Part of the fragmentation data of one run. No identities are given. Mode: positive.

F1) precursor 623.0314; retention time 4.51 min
TALL [over 30%]: 477.985, 540.003, 558.014, 623.032
MEDIUM [10 to 30%]: 331.944, 393.962, 413.970, 415.965, 455.983, 475.988
SHORT [up to 10%]: 287.934, 289.929, 351.949, 353.946, 373.954, 457.977, 478.981, 541.006

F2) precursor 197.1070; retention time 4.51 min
TALL [over 30%]: 70.027, 98.026, 124.082, 154.047, 197.107
MEDIUM [10 to 30%]: 72.042, 98.941, 100.042, 141.111, 153.040, 169.110
SHORT [up to 10%]: 92.984, 123.062, 126.047, 130.976, 148.985, 155.052, 195.091

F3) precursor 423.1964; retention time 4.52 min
TALL [over 30%]: 280.130
MEDIUM [10 to 30%]: 130.973, 148.985, 185.048, 213.047, 281.133
SHORT [up to 10%]: 112.959, 120.051, 166.999, 167.035, 186.052, 195.031, 211.125, 214.051, 224.062, 262.117, 308.130, 393.961

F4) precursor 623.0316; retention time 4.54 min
TALL [over 30%]: 477.986, 540.004, 558.016, 623.031
MEDIUM [10 to 30%]: 331.943, 393.963, 413.970, 415.965, 455.983, 475.988
SHORT [up to 10%]: 269.922, 289.929, 290.914, 291.926, 351.950, 353.945, 457.979, 541.007

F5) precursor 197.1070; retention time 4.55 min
TALL [over 30%]: 70.026, 98.026, 124.082, 154.048, 197.107
MEDIUM [10 to 30%]: 72.041, 100.041, 137.042, 141.112, 153.041, 169.110
SHORT [up to 10%]: 98.941, 102.937, 120.998, 125.042, 126.050, 155.053, 180.077

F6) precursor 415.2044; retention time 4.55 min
TALL [over 30%]: 119.055
MEDIUM [10 to 30%]: 120.058, 135.052
SHORT [up to 10%]: 91.020, 103.021, 105.038, 107.053, 117.039, 133.036, 136.056

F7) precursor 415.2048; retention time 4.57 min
TALL [over 30%]: 119.055
MEDIUM [10 to 30%]: 120.058, 135.052
SHORT [up to 10%]: 91.019, 103.021, 105.036, 107.053, 108.058, 111.013, 117.038, 129.072, 130.973, 133.037, 136.055, 148.990, 205.015, 217.113

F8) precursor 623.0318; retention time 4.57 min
TALL [over 30%]: 477.984, 540.004, 558.015, 623.032
MEDIUM [10 to 30%]: 331.943, 393.963, 413.971, 415.966, 455.982, 475.989, 541.005
SHORT [up to 10%]: 287.935, 289.930, 290.912, 351.949, 353.946, 373.955, 457.978

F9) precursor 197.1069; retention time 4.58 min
TALL [over 30%]: 70.026, 98.026, 124.082, 154.047, 169.109, 197.107
MEDIUM [10 to 30%]: 72.042, 95.014, 100.042, 120.998, 141.110, 153.040
SHORT [up to 10%]: 98.940, 111.996, 125.084, 149.034, 155.046, 195.094

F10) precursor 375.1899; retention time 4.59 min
TALL [over 30%]: 343.162, 358.186, 375.189
MEDIUM [10 to 30%]: 211.058, 319.125, 344.166, 359.190
SHORT [up to 10%]: 130.973, 154.990, 179.029, 194.054, 195.063, 212.063, 287.096, 302.120, 320.126, 345.162, 360.187

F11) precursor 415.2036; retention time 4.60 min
TALL [over 30%]: 119.055
MEDIUM [10 to 30%]: 120.058, 135.051
SHORT [up to 10%]: 64.997, 84.991, 91.020, 104.027, 105.034, 107.053, 110.040, 117.039, 129.073, 130.972, 133.036, 136.055, 197.109

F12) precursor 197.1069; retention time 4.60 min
TALL [over 30%]: 70.026, 98.027, 124.081, 154.047, 197.107
MEDIUM [10 to 30%]: 95.016, 100.043, 120.998, 141.109, 153.040, 155.054, 169.108, 180.078
SHORT [up to 10%]: 71.032, 72.043, 98.940, 111.994, 126.012

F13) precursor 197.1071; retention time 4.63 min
TALL [over 30%]: 98.026, 124.082, 154.049, 169.109, 197.106
MEDIUM [10 to 30%]: 70.026, 72.043, 95.015, 100.041, 141.110, 153.041
SHORT [up to 10%]: 111.996, 120.999, 126.046, 137.045, 153.112, 155.050, 180.083

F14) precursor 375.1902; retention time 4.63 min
TALL [over 30%]: 343.162, 358.186, 359.190, 375.189
MEDIUM [10 to 30%]: 179.029, 211.059, 319.123, 344.166
SHORT [up to 10%]: 130.972, 154.989, 195.064, 212.063, 287.096, 302.120, 315.130, 320.125, 345.163, 360.185

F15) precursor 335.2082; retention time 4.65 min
TALL [over 30%]: 335.208
MEDIUM [10 to 30%]: 333.194
SHORT [up to 10%]: 124.991, 130.973, 148.985, 190.942, 197.108, 303.108

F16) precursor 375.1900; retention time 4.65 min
TALL [over 30%]: 343.162, 358.186, 375.191
MEDIUM [10 to 30%]: 130.973, 148.986, 166.998, 211.059, 223.029, 319.122, 344.166, 359.189
SHORT [up to 10%]: 70.025, 110.039, 112.962, 179.027, 287.098, 302.119, 360.185

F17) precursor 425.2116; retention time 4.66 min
TALL [over 30%]: 130.973, 185.049, 266.113, 280.130, 281.133
MEDIUM [10 to 30%]: 148.986, 167.036, 212.062, 213.046, 267.117
SHORT [up to 10%]: 112.959, 166.998, 195.033, 215.119, 248.101, 262.116, 308.127, 393.963

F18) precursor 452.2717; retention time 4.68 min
TALL [over 30%]: 311.246, 312.249
MEDIUM [10 to 30%]: 97.067, 130.971, 148.987, 166.999, 223.029
SHORT [up to 10%]: 83.046, 107.054, 121.071, 135.088, 184.965, 187.005, 205.018, 219.192, 237.202, 280.250, 313.250

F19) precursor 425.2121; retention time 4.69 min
TALL [over 30%]: 130.973, 185.049, 213.046, 266.114, 280.130
MEDIUM [10 to 30%]: 148.986, 166.999, 167.036, 212.062, 281.132
SHORT [up to 10%]: 98.941, 112.959, 186.052, 195.032, 248.101, 262.119, 267.114, 393.964

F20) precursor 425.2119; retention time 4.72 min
TALL [over 30%]: 130.973, 148.985, 166.997, 280.129
MEDIUM [10 to 30%]: 98.941, 112.960, 185.048, 213.049, 281.133, 393.968
SHORT [up to 10%]: 185.110, 197.109, 215.123, 223.030, 266.112, 331.945, 351.949, 415.968

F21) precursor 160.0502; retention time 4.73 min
TALL [over 30%]: 130.036
MEDIUM [10 to 30%]: 83.979, 92.985, 115.023, 117.026, 132.052, 143.047, 160.049
SHORT [up to 10%]: 91.019, 118.034, 120.024, 131.039, 133.055, 142.036

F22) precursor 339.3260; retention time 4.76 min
TALL [over 30%]: 86.061, 322.296, 339.325
MEDIUM [10 to 30%]: 135.089, 237.202, 323.302, 337.222
SHORT [up to 10%]: 70.027, 81.034, 87.063, 95.052, 107.053, 121.070, 122.072, 148.985, 163.121, 266.229

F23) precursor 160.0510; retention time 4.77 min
TALL [over 30%]: 130.036, 160.050
MEDIUM [10 to 30%]: 115.023, 132.052, 142.037, 143.045
SHORT [up to 10%]: 92.988, 112.000, 117.027, 118.035, 120.027, 131.042, 133.024

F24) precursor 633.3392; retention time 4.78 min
TALL [over 30%]: 280.130, 308.126
MEDIUM [10 to 30%]: 281.133, 309.130
SHORT [up to 10%]: 116.040, 183.126, 184.130, 185.048, 211.125, 212.126, 213.045, 224.066, 229.136, 262.119, 282.138, 310.130, 326.196, 327.202

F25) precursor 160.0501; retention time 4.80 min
TALL [over 30%]: 130.036, 160.051
MEDIUM [10 to 30%]: 115.023, 117.026, 132.052, 143.045
SHORT [up to 10%]: 83.978, 92.986, 111.997, 120.023, 131.042, 142.038, 158.033

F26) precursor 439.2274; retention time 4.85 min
TALL [over 30%]: 280.129
MEDIUM [10 to 30%]: 185.048, 212.064, 213.046, 262.118, 281.134, 437.185
SHORT [up to 10%]: 130.972, 145.073, 148.985, 167.034, 171.037, 186.054, 195.036, 211.125, 214.045, 282.139, 308.125

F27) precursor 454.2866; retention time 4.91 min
TALL [over 30%]: 255.216, 313.261
MEDIUM [10 to 30%]: 130.973, 148.984, 184.968, 223.031, 256.219, 314.263
SHORT [up to 10%]: 71.046, 105.036, 110.040, 282.265, 333.184, 419.187

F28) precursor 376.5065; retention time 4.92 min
TALL [over 30%]: 130.973, 255.215
MEDIUM [10 to 30%]: 148.985, 166.997, 223.028, 256.219
SHORT [up to 10%]: 110.037, 112.961, 209.105, 211.122, 318.227, 331.109, 374.317

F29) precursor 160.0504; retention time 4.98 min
TALL [over 30%]: 130.035, 143.045, 160.051
MEDIUM [10 to 30%]: 92.985, 115.022, 117.028, 120.025, 131.042, 132.052
SHORT [up to 10%]: 82.943, 83.978, 93.984, 103.021, 105.038, 142.039

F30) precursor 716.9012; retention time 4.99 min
TALL [over 30%]: 86.061, 176.014, 247.057
MEDIUM [10 to 30%]: 129.072, 148.016, 199.158, 201.102, 219.061, 229.097, 231.059, 248.058, 258.090, 284.147, 286.124, 300.143, 318.100, 415.120, 433.129

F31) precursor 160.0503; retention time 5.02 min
TALL [over 30%]: 130.036
MEDIUM [10 to 30%]: 92.986, 115.023, 117.028, 132.052, 142.038, 143.046, 160.050
SHORT [up to 10%]: 82.944, 83.978, 120.025

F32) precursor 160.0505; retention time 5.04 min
TALL [over 30%]: 130.036, 160.051
MEDIUM [10 to 30%]: 115.023, 117.028, 131.042, 132.052, 142.036, 143.046
SHORT [up to 10%]: 82.942, 83.979, 92.986, 120.024, 158.034

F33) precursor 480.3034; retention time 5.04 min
TALL [over 30%]: 339.279, 340.282
MEDIUM [10 to 30%]: 308.283
SHORT [up to 10%]: 83.047, 95.052, 97.067, 121.070, 123.086, 130.973, 135.089, 139.083, 154.985, 163.122, 195.152, 265.241, 283.257, 309.283, 341.281

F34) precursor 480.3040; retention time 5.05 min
TALL [over 30%]: 339.280
MEDIUM [10 to 30%]: 308.285, 340.282
SHORT [up to 10%]: 95.050, 97.068, 107.053, 109.067, 111.084, 129.072, 130.973, 149.104, 154.983, 172.998, 247.228, 265.237, 283.249, 284.244, 341.289

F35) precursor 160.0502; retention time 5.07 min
TALL [over 30%]: 130.036, 160.051
MEDIUM [10 to 30%]: 92.986, 117.027, 131.043, 132.052, 143.045, 158.034
SHORT [up to 10%]: 82.944, 91.019, 115.024, 142.039

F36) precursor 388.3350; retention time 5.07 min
TALL [over 30%]: 269.232, 270.235
MEDIUM [10 to 30%]: 130.973
SHORT [up to 10%]: 91.020, 255.215, 257.095, 299.144, 323.063

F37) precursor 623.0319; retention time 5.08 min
TALL [over 30%]: 477.986, 540.003, 558.015, 623.031
MEDIUM [10 to 30%]: 331.943, 393.963, 413.970, 415.965, 455.983, 475.990
SHORT [up to 10%]: 269.922, 289.930, 290.914, 291.925, 351.950, 373.956, 457.979, 541.008

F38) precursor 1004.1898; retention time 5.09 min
TALL [over 30%]: 344.146
MEDIUM [10 to 30%]: 212.083, 327.119, 345.147
SHORT [up to 10%]: 133.032, 213.085, 247.085, 310.092, 326.134, 328.123, 362.096, 509.169, 530.215, 608.235, 627.238, 644.265, 645.262, 1004.195

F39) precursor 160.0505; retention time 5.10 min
TALL [over 30%]: 115.023, 130.036, 143.045, 160.052
MEDIUM [10 to 30%]: 92.985, 117.027, 132.050
SHORT [up to 10%]: 83.980, 105.038, 120.024, 129.032, 131.042, 142.036, 158.034

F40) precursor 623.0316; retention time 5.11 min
TALL [over 30%]: 477.985, 540.003, 558.014, 623.032
MEDIUM [10 to 30%]: 331.942, 393.962, 413.970, 415.964, 455.981, 475.988, 541.005
SHORT [up to 10%]: 125.962, 289.929, 329.947, 351.950, 353.947, 373.954, 457.978

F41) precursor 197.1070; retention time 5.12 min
TALL [over 30%]: 70.026, 98.026, 124.083, 154.047, 169.109, 197.108
MEDIUM [10 to 30%]: 141.112
SHORT [up to 10%]: 72.041, 100.042, 123.060, 125.040, 126.049, 149.081, 153.035, 155.044, 166.999, 180.079, 195.093

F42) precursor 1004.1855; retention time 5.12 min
TALL [over 30%]: 344.146
MEDIUM [10 to 30%]: 212.084, 327.118, 345.148
SHORT [up to 10%]: 184.087, 247.089, 299.121, 326.137, 328.121, 346.148, 509.166, 510.169, 530.216, 608.237, 609.245, 644.265, 645.264, 743.330

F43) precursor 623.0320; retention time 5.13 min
TALL [over 30%]: 477.986, 540.004, 558.014, 623.032
MEDIUM [10 to 30%]: 331.942, 393.964, 413.969, 415.965, 455.982, 475.988
SHORT [up to 10%]: 287.934, 289.930, 291.926, 351.950, 353.945, 373.956, 457.977, 541.008

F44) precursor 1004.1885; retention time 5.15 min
TALL [over 30%]: 344.146
MEDIUM [10 to 30%]: 212.083, 327.118, 345.148
SHORT [up to 10%]: 184.087, 247.087, 314.160, 326.137, 328.119, 346.153, 509.166, 510.170, 530.210, 644.263, 645.261, 743.331, 1001.533, 1004.190

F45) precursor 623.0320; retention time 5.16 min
TALL [over 30%]: 477.984, 540.004, 558.014, 623.032
MEDIUM [10 to 30%]: 331.943, 393.963, 413.970, 415.965, 455.981, 475.990
SHORT [up to 10%]: 125.961, 289.929, 290.914, 351.951, 353.946, 373.956, 457.979, 541.005

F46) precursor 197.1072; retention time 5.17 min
TALL [over 30%]: 70.026, 98.026, 124.082, 154.048, 169.110, 197.107
MEDIUM [10 to 30%]: 72.042, 137.043, 141.112, 153.040
SHORT [up to 10%]: 100.041, 142.120, 155.051, 170.115, 180.079

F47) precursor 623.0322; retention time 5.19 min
TALL [over 30%]: 477.985, 540.004, 558.015, 623.032
MEDIUM [10 to 30%]: 331.943, 393.963, 413.969, 415.966, 455.983, 475.990
SHORT [up to 10%]: 269.922, 289.928, 329.948, 351.950, 353.946, 395.959, 457.977, 541.005

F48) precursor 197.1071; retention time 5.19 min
TALL [over 30%]: 70.026, 98.025, 124.081, 154.048
MEDIUM [10 to 30%]: 72.043, 100.042, 141.110, 153.038, 155.050, 169.109, 197.106
SHORT [up to 10%]: 99.033, 111.995, 137.044, 148.985, 180.080

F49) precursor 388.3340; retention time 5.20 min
TALL [over 30%]: 132.073, 283.248
MEDIUM [10 to 30%]: 114.060, 284.252, 388.333
SHORT [up to 10%]: 70.028, 71.047, 84.046, 87.008, 88.040, 95.051, 115.063, 130.973, 133.076, 150.086, 151.089, 223.028, 285.255

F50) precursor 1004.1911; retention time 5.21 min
TALL [over 30%]: 344.147
MEDIUM [10 to 30%]: 212.081, 327.122, 345.145
SHORT [up to 10%]: 167.055, 184.086, 230.057, 247.085, 362.088, 509.164, 530.216, 608.251, 644.267, 743.331, 856.411, 857.418, 1001.508, 1004.200

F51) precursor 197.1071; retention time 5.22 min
TALL [over 30%]: 70.026, 98.026, 124.082, 154.047, 169.108, 197.108
MEDIUM [10 to 30%]: 72.042, 100.041, 111.995, 141.110, 153.039, 155.053
SHORT [up to 10%]: 71.031, 99.030, 109.045, 152.077, 180.076, 195.090

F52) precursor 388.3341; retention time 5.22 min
TALL [over 30%]: 132.073, 283.249
MEDIUM [10 to 30%]: 284.252, 388.334
SHORT [up to 10%]: 70.024, 84.047, 88.041, 95.051, 114.060, 115.006, 115.065, 130.974, 133.077, 148.986, 150.085, 268.176

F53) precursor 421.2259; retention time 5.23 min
TALL [over 30%]: 130.972, 146.954, 148.985, 166.998, 321.132, 419.176, 421.225
MEDIUM [10 to 30%]: 112.957, 155.059, 185.010, 203.022, 204.951, 211.125, 221.035, 223.031, 331.949, 393.962
SHORT [up to 10%]: 116.955

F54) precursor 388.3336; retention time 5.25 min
TALL [over 30%]: 132.073, 283.249
MEDIUM [10 to 30%]: 133.076, 284.251, 388.334
SHORT [up to 10%]: 109.070, 110.041, 114.061, 130.970, 148.988, 150.087

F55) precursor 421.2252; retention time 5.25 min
TALL [over 30%]: 130.973, 148.985, 321.133, 421.227
MEDIUM [10 to 30%]: 146.954, 166.997, 211.126, 221.036, 228.956, 322.135, 331.936, 362.257, 373.951, 393.963, 419.183
SHORT [up to 10%]: 112.962, 223.073, 287.931

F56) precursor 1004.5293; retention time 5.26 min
TALL [over 30%]: 344.145
MEDIUM [10 to 30%]: 212.082, 327.119, 345.149
SHORT [up to 10%]: 213.061, 230.093, 247.087, 326.133, 608.234, 644.263, 743.335, 1001.511, 1004.544

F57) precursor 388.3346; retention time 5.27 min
TALL [over 30%]: 132.073, 283.250
MEDIUM [10 to 30%]: 284.254, 388.333
SHORT [up to 10%]: 88.040, 114.060, 130.972, 133.075, 148.986, 149.017, 150.086, 176.985, 223.042, 225.023, 299.049

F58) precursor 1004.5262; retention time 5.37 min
TALL [over 30%]: 344.146
MEDIUM [10 to 30%]: 212.083, 247.084, 327.120, 345.151, 1004.540
SHORT [up to 10%]: 70.028, 509.162, 608.253, 626.264, 644.016, 644.268, 743.336, 744.337, 1002.540

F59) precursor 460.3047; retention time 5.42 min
TALL [over 30%]: 179.015
MEDIUM [10 to 30%]: 119.980, 180.018, 196.042, 352.272, 353.277
SHORT [up to 10%]: 81.035, 88.970, 106.985, 132.018, 133.006, 150.032, 160.018, 161.000, 181.010, 306.262, 339.281, 384.247

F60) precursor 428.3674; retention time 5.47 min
TALL [over 30%]: 309.267
MEDIUM [10 to 30%]: 310.273
SHORT [up to 10%]: 84.046, 86.060, 95.051, 105.033, 109.071, 122.074, 135.091, 215.118, 373.220, 428.364

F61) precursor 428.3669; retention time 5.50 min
TALL [over 30%]: 309.266
MEDIUM [10 to 30%]: 310.273, 311.283
SHORT [up to 10%]: 83.050, 97.067, 109.069, 121.068, 130.972, 166.954, 215.119, 428.370

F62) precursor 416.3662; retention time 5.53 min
TALL [over 30%]: 283.249, 297.265
MEDIUM [10 to 30%]: 284.252, 298.268
SHORT [up to 10%]: 85.065, 119.054, 135.051, 299.271, 311.186, 416.367

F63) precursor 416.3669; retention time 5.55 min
TALL [over 30%]: 283.249, 297.266
MEDIUM [10 to 30%]: 284.253, 298.267
SHORT [up to 10%]: 86.062, 95.051, 107.055, 109.066, 121.072, 132.073, 285.260, 299.274, 416.364

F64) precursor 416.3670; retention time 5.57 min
TALL [over 30%]: 283.249, 297.265
MEDIUM [10 to 30%]: 284.251, 298.268
SHORT [up to 10%]: 95.050, 169.074, 329.195, 416.366

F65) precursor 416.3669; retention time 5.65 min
TALL [over 30%]: 132.073, 311.282
MEDIUM [10 to 30%]: 114.060, 312.285, 416.367
SHORT [up to 10%]: 70.026, 83.048, 84.044, 85.065, 88.041, 95.053, 119.054, 133.077, 150.086, 283.248, 297.264, 313.289

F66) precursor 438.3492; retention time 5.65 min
TALL [over 30%]: 132.073, 438.350
MEDIUM [10 to 30%]: 133.077
SHORT [up to 10%]: 84.043, 114.061, 116.039, 120.052, 183.128, 211.126, 229.137, 326.196, 395.159, 398.236

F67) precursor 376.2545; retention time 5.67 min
TALL [over 30%]: 119.055, 145.074, 159.091
MEDIUM [10 to 30%]: 86.025, 117.039, 131.056, 146.078, 160.095, 171.094, 185.111, 376.255
SHORT [up to 10%]: 120.058, 130.974, 144.062, 157.074, 186.112, 223.031, 249.147

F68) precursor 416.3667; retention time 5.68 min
TALL [over 30%]: 132.073, 311.282
MEDIUM [10 to 30%]: 312.285, 416.366
SHORT [up to 10%]: 70.026, 84.043, 85.066, 88.040, 114.060, 115.063, 119.055, 133.075, 150.086, 283.250, 313.290

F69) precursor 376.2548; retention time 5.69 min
TALL [over 30%]: 117.039, 119.055, 145.074, 159.092
MEDIUM [10 to 30%]: 86.025, 131.057, 146.078, 157.074, 185.111, 376.253
SHORT [up to 10%]: 118.042, 120.058, 129.040, 130.047, 130.972, 160.095, 171.094, 223.029

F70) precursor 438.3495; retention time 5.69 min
TALL [over 30%]: 132.073, 438.350
SHORT [up to 10%]: 133.074, 183.129, 309.266, 379.273

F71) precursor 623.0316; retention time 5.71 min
TALL [over 30%]: 477.985, 540.004, 558.014, 623.031
MEDIUM [10 to 30%]: 331.943, 393.963, 413.970, 415.965, 455.982, 475.989
SHORT [up to 10%]: 289.929, 290.915, 291.926, 351.949, 353.946, 373.956, 457.978, 541.005

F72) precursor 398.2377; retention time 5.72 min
TALL [over 30%]: 398.237
SHORT [up to 10%]: 297.263, 396.227

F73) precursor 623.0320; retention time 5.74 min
TALL [over 30%]: 477.984, 540.003, 558.015, 623.032
MEDIUM [10 to 30%]: 331.943, 351.950, 393.962, 413.969, 415.965, 455.981, 475.989, 541.006
SHORT [up to 10%]: 125.962, 289.929, 291.925, 333.938, 353.944, 457.978

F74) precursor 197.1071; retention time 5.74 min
TALL [over 30%]: 70.026, 98.025, 124.081, 154.048, 197.107
MEDIUM [10 to 30%]: 72.043, 141.112, 153.039, 169.110
SHORT [up to 10%]: 91.017, 100.044, 180.077, 195.090

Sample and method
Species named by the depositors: Skin microbe isolates
MS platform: impact HD
Preparation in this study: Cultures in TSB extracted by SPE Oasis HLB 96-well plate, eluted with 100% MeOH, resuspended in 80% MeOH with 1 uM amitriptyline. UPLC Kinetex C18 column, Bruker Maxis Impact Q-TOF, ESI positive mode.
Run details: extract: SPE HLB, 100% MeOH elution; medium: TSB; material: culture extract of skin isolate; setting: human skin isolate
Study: Human Skin Microbiome Isolates
Tags: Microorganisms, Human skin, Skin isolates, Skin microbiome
